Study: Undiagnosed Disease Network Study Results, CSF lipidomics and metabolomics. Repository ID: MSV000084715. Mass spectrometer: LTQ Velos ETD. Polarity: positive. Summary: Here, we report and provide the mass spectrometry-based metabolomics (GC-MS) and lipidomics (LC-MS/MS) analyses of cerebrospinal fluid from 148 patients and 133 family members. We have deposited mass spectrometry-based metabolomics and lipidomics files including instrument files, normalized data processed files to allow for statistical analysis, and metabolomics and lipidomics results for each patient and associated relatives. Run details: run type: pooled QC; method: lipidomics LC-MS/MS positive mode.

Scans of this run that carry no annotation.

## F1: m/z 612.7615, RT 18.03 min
152.0712=999
312.2872=179
472.5701=103
134.0606=46
153.0746=35

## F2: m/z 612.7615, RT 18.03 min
472.5301=999
312.3028=700
152.0582=184
473.5097=67
134.0567=43

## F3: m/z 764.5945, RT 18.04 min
184.0740=999
104.1072=357
746.5512=87
125.0003=31

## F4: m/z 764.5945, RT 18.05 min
706.5897=999
746.6052=935
734.4636=195
725.6053=183
184.0559=157
623.6119=87
705.9385=42
735.0964=42

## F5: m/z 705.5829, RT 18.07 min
184.0739=999
185.0775=271
186.0782=108

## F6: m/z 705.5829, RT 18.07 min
184.0558=999
185.0261=324
687.6345=128
186.1016=110

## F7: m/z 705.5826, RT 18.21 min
184.0739=999
185.0774=263
186.0780=111

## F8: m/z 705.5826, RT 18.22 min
184.0300=999
185.0432=311
687.5616=116
186.0565=107
686.6052=52

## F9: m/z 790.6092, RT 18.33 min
184.0738=999
262.2544=146
476.3151=117
478.3317=91
264.2691=40

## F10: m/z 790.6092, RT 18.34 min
184.1483=999
610.6809=961
773.6762=891
476.3293=816
478.4398=797
732.7089=625
649.5346=409
731.3710=360
754.7350=343
663.2581=300
262.2855=299
591.4555=275
755.6767=185
772.6794=177
628.6173=170
662.3584=156
697.7036=156
504.4514=148
760.9117=137
605.6065=127
666.7044=115
741.2167=106
524.3269=105
536.3345=86
534.3137=83
782.2052=79
442.4445=65
771.7740=64

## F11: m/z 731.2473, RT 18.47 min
184.0738=999
185.0773=135
237.0801=112
238.0809=35

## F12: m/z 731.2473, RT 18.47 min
682.2551=999
184.0634=385
681.5549=134
237.0770=76
185.0570=69
712.6879=49
238.0708=36
